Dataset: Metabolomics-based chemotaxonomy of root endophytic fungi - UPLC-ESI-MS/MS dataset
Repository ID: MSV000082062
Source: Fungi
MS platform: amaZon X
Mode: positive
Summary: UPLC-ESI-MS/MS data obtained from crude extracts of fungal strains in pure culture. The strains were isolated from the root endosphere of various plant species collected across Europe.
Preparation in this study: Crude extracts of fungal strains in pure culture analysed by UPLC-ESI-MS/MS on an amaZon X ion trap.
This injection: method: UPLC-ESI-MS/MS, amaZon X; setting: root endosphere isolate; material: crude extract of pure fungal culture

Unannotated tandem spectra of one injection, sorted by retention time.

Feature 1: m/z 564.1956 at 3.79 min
276.002 5
276.969 6
291.015 12
291.954 12
303.970 4
305.011 31
306.012 100
306.977 22
323.006 48
324.047 11
349.982 32
350.983 37
351.859 5
367.980 15
444.011 17
487.986 10
520.005 23

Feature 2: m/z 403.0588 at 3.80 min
133.123 6
195.015 100
196.023 6
209.005 38
209.972 4
357.043 10
371.027 6
383.044 10
385.043 24

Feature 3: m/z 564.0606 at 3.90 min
197.963 4
274.024 7
276.970 6
290.964 12
291.990 9
303.125 4
305.029 27
306.008 100
307.029 25
323.029 47
324.015 5
324.945 4
349.971 39
350.980 33
367.995 23
389.067 7
444.053 10
487.953 12
520.010 27
520.975 5

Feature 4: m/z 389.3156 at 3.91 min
194.024 4
195.010 40
196.015 4
220.050 5
327.043 12
329.014 48
330.002 10
343.043 13
347.019 20
347.998 7
353.034 19
371.004 100
372.035 19

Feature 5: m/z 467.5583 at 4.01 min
215.021 15
261.119 37
270.084 19
280.871 15
296.072 31
308.058 16
316.969 18
317.271 19
346.898 15
353.240 16
356.009 16
361.109 66
368.055 15
369.010 70
379.068 27
380.047 27
380.438 23
382.949 80
383.954 100
385.959 15
389.928 17
399.835 18
401.865 19
406.085 20
407.047 23
423.162 70
424.167 19
425.142 33
430.153 15
439.147 25
441.095 54
442.303 21
448.104 19
449.131 16
450.172 41
450.989 28

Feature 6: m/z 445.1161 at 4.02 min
133.030 74
145.094 25
171.086 20
177.060 48
189.093 19
190.060 10
195.099 21
207.069 13
215.051 38
221.060 12
230.949 16
233.043 16
239.083 29
251.152 45
275.005 95
276.069 15
295.155 25
320.023 17
339.156 41
357.130 27
358.004 11
358.977 16
359.416 11
359.740 10
360.064 15
379.960 11
380.991 49
383.034 15
387.061 45
399.998 14
401.155 47
424.992 100
426.058 33
427.084 36
428.129 40
429.103 10

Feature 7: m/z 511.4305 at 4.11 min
171.147 7
194.939 12
214.946 9
216.964 9
235.022 21
272.897 13
285.991 9
286.959 12
303.209 30
317.904 18
318.977 19
319.990 16
332.897 9
342.987 30
361.084 13
368.913 11
380.147 12
381.085 23
392.022 14
402.897 13
405.115 14
408.022 7
417.970 18
418.941 24
423.259 13
430.053 12
448.740 8
449.082 24
449.239 7
449.902 7
467.137 100
468.169 24
477.838 11
492.131 13
493.167 37
495.089 28

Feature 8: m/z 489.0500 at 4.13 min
145.082 17
177.063 22
189.015 21
195.047 10
198.912 5
215.017 16
220.937 7
227.881 6
239.129 21
251.103 13
272.899 8
274.923 11
278.067 7
279.089 5
283.105 12
292.022 5
295.118 14
305.047 5
316.935 100
317.936 20
318.915 24
339.170 8
350.967 7
360.947 9
369.088 11
380.986 17
383.168 12
394.980 5
401.236 19
445.201 40
458.040 6
468.924 16
469.865 6
470.928 7
471.161 12
472.121 14

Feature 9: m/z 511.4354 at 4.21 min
301.079 37
317.163 32
328.084 18
331.020 21
333.084 32
340.142 21
341.976 13
342.337 16
343.022 31
349.024 18
383.084 14
385.025 21
385.971 23
397.040 26
405.159 14
406.158 23
417.770 18
417.981 15
418.934 16
425.147 15
433.033 21
439.240 14
449.288 17
451.036 14
453.049 21
465.987 15
467.212 100
469.139 22
475.077 15
477.051 38
483.992 13
485.005 14
492.069 29
493.150 20
493.944 46
495.020 50

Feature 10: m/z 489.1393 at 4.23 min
145.041 20
177.024 48
189.016 17
195.060 40
207.054 13
215.047 31
221.054 24
239.151 36
251.068 37
278.048 27
279.023 21
279.995 16
283.109 24
295.117 33
316.909 45
317.905 33
318.962 17
327.063 24
339.107 21
359.035 19
369.018 70
382.991 15
384.099 15
387.052 37
401.179 44
415.044 13
426.033 20
444.098 18
445.142 54
446.083 21
453.077 24
469.067 32
470.013 32
471.092 100
472.070 98
473.060 20

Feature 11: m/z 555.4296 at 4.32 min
199.053 14
217.210 18
243.084 27
252.022 21
275.006 13
286.991 17
313.178 14
315.116 11
318.162 20
327.022 15
328.178 22
344.996 20
349.178 11
361.007 24
362.991 35
385.960 11
387.053 21
397.115 12
398.211 15
405.159 31
417.096 23
423.335 15
439.022 18
469.491 21
476.079 23
491.109 24
493.280 18
495.990 14
508.087 21
511.239 100
512.161 42
521.147 11
525.617 11
535.908 18
537.142 32
537.365 18

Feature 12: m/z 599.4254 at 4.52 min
195.874 13
259.069 15
287.084 9
317.137 15
320.053 17
332.176 10
355.992 11
369.073 9
371.061 33
373.015 12
374.122 12
380.147 9
387.029 10
388.003 34
389.899 15
403.023 34
403.996 82
405.102 83
417.116 10
423.102 12
441.079 11
459.752 11
467.073 20
467.370 10
511.299 29
551.232 18
555.212 63
556.212 20
563.126 9
563.897 10
567.120 11
580.034 100
580.987 80
582.051 10
582.369 15
583.051 12

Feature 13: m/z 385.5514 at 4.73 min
117.040 5
133.024 4
158.069 4
161.015 12
167.042 6
175.178 8
176.128 19
193.044 41
193.985 4
194.983 9
217.073 55
218.074 4
219.101 9
252.018 31
253.085 5
258.969 74
276.932 6
299.059 4
313.086 6
326.932 7
339.059 4
340.187 4
341.068 11
343.160 100
344.081 14
345.081 23
351.059 12
357.071 8
359.065 16
367.145 61
368.154 68
369.037 76

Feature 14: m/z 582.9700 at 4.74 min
192.976 4
195.015 11
353.035 11
355.052 14
371.028 100
372.009 17
373.007 5
389.040 14
545.091 4
547.032 5
563.088 15
564.034 6
565.018 18
566.000 6

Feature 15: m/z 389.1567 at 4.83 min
153.060 9
195.041 30
221.070 6
303.078 10
317.051 9
329.087 13
343.073 18
344.050 4
347.069 50
348.012 8
353.088 9
361.073 7
369.048 5
371.060 100
372.077 22

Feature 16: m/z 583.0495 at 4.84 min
195.052 11
327.080 5
353.048 8
355.047 12
371.035 100
371.994 21
373.022 5
389.038 15
393.021 4
547.032 4
565.036 15

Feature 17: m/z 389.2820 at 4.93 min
195.031 26
221.050 5
303.057 12
317.059 9
329.072 15
339.056 4
343.074 19
347.069 48
348.070 8
353.027 7
361.109 4
371.035 100
372.056 16

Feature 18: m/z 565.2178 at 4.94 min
193.004 26
194.989 8
305.969 7
309.047 7
327.067 25
328.037 9
343.008 10
353.031 5
355.029 100
356.075 20
357.052 7
359.042 6
371.040 25
372.036 9
384.934 4
387.029 5
519.965 6
525.072 8
546.109 6
547.030 17
548.057 4
549.056 9

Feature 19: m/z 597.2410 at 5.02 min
193.010 68
195.024 23
209.033 12
327.013 5
343.100 5
344.064 4
355.042 49
355.999 8
357.061 6
367.062 21
368.047 5
370.035 4
371.039 26
372.034 6
385.026 43
386.072 9
387.050 28
388.000 4
389.002 8
403.078 100
404.064 19
509.197 5
519.100 4
537.036 9
547.994 5
560.950 5
563.068 4
564.989 70
566.041 10
578.197 14
578.974 16
580.000 9
581.055 6

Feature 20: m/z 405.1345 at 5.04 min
195.011 100
196.040 6
209.016 13
211.022 8
319.038 7
343.009 5
345.042 7
361.082 6
367.033 4
385.065 19
387.019 95
388.024 22

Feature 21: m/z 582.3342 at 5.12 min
371.015 14
387.094 6
503.071 9
504.098 5
521.095 100
522.075 29
523.067 7
563.015 8

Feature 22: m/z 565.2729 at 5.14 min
192.996 23
195.077 8
306.044 6
309.050 8
327.058 26
328.020 5
343.003 13
353.022 6
355.020 100
355.994 23
357.051 4
371.005 21
385.086 8
386.999 5
506.994 6
519.743 4
522.057 37
523.087 13
547.016 22
548.023 8
548.993 5

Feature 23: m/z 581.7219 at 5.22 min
195.054 23
297.053 15
299.076 9
313.030 9
315.044 9
325.039 17
327.063 12
343.060 27
344.082 5
353.052 6
355.043 8
359.027 6
371.047 39
373.079 6
387.011 30
388.044 8
388.994 48
503.071 12
504.059 6
521.098 100
522.078 28
523.082 6
537.085 4
563.003 13
565.004 7

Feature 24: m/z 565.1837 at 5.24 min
193.005 20
194.994 20
265.009 4
297.016 15
305.988 5
309.023 6
315.061 6
325.007 9
327.047 22
328.009 7
343.037 100
344.018 17
353.031 5
355.023 96
356.025 23
357.069 7
371.011 23
372.018 8
385.096 9
387.030 6
389.047 13
521.093 5
522.110 10
523.052 5
547.016 19
548.070 11
549.004 8

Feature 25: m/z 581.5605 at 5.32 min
195.002 14
297.023 15
313.020 7
325.053 12
327.013 4
331.129 4
343.014 24
344.011 5
355.044 47
356.036 8
371.046 20
387.021 31
387.997 4
389.060 6
503.078 15
504.110 7
521.083 100
522.080 22
563.005 38
563.977 8
565.065 8

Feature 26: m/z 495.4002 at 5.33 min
313.048 13
369.036 21
370.096 7
387.088 4
393.068 37
394.085 10
407.046 6
419.025 28
420.055 9
435.089 4
449.071 8
453.087 42
454.132 8
455.001 8
477.062 100
478.095 20
479.023 10

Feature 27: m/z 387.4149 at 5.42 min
309.047 7
313.051 4
323.049 7
327.045 10
341.038 10
345.062 76
346.060 11
347.012 6
351.028 13
369.039 100
370.042 21
371.072 12

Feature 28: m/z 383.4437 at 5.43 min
117.111 4
133.070 10
158.073 5
161.033 14
165.070 5
167.039 14
174.135 4
175.122 30
176.073 14
191.057 75
192.072 8
217.103 78
218.118 15
250.063 41
251.089 9
324.107 7
341.157 100
342.186 21
343.036 10
365.159 64
366.139 98
367.135 26

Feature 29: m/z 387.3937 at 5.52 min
309.060 8
323.068 5
326.064 5
327.085 10
337.036 4
341.091 12
345.082 73
346.058 14
351.064 16
369.059 100
370.050 21
371.015 8

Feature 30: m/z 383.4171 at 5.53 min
117.091 7
120.160 6
158.073 9
161.058 15
167.047 5
174.063 10
175.112 42
176.092 19
191.026 69
192.058 12
203.009 5
208.171 5
211.990 5
217.115 83
218.083 14
250.087 52
251.075 9
277.144 5
296.973 6
323.083 8
324.088 10
339.092 5
341.113 95
342.132 27
343.030 6
364.016 4
365.134 80
366.121 100
367.157 32
370.030 6

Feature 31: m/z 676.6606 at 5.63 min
292.091 13
294.072 7
318.073 100
319.075 21
320.150 5
321.224 7
337.111 4
339.159 4
349.145 7
355.177 5
367.184 70
368.168 16
372.121 13
373.069 4
385.178 53
386.146 10
458.184 8
470.298 5
488.189 35
489.233 8
506.188 9
646.218 26
647.257 11
648.262 4
658.177 16

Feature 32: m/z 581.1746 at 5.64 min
179.996 5
195.037 61
196.028 4
297.050 7
325.042 100
326.036 19
343.009 6
344.095 4
385.041 5
386.999 16
503.050 7
521.060 30
522.090 9
561.021 4
563.048 14

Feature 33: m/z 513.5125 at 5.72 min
187.094 6
264.053 7
343.155 12
345.124 14
355.160 100
356.156 22

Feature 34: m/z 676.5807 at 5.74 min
202.034 5
219.116 6
275.079 5
292.126 10
293.998 8
300.147 4
304.960 5
318.052 100
319.086 19
319.959 14
321.147 11
322.196 5
339.044 4
348.161 6
349.133 5
357.870 10
367.143 63
368.109 18
372.091 16
373.136 10
374.079 5
385.186 54
386.154 14
458.148 4
488.151 25
489.103 4
506.273 4
615.179 4
631.202 5
646.246 19
647.270 6
648.154 5
658.103 15
658.352 4
659.255 5

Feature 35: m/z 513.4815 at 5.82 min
188.147 5
208.064 6
264.105 4
324.110 8
343.176 21
344.143 6
345.141 6
355.154 100
356.157 21

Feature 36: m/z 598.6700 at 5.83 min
180.012 8
195.030 100
196.020 9
387.071 26
388.014 5
389.017 10
403.002 8
521.122 16
522.058 5
565.024 6
579.055 18
580.062 7
581.015 51
581.967 8

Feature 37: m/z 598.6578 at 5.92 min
179.960 5
195.045 100
196.039 9
209.983 5
355.048 5
371.070 10
372.034 6
384.994 5
387.107 62
387.916 12
388.206 6
388.746 4
389.037 26
403.065 16
521.019 9
549.060 5
553.078 12
554.039 6
560.966 5
563.036 10
564.998 15
565.949 6
579.005 72
579.966 23
580.124 6
581.040 67
582.106 6

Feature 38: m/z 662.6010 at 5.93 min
292.123 10
318.036 82
319.039 12
345.079 5
370.149 4
371.190 100
372.130 47
373.046 15
374.066 5
451.036 11
474.153 6
492.217 11
493.132 8
553.034 5
600.978 4
627.021 4
629.035 5
643.041 12
644.239 10
645.058 17
646.075 6

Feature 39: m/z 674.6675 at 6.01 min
292.119 16
293.085 5
294.096 4
318.047 100
319.064 17
329.133 4
347.108 8
365.121 21
366.125 5
372.022 6
383.137 48
384.057 6
468.117 4
486.188 19
487.267 5
504.182 9
656.248 6

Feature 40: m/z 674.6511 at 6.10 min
292.058 14
318.037 100
319.039 27
347.166 7
365.156 16
372.020 7
383.150 63
384.134 12
486.133 9
487.168 6
504.226 7
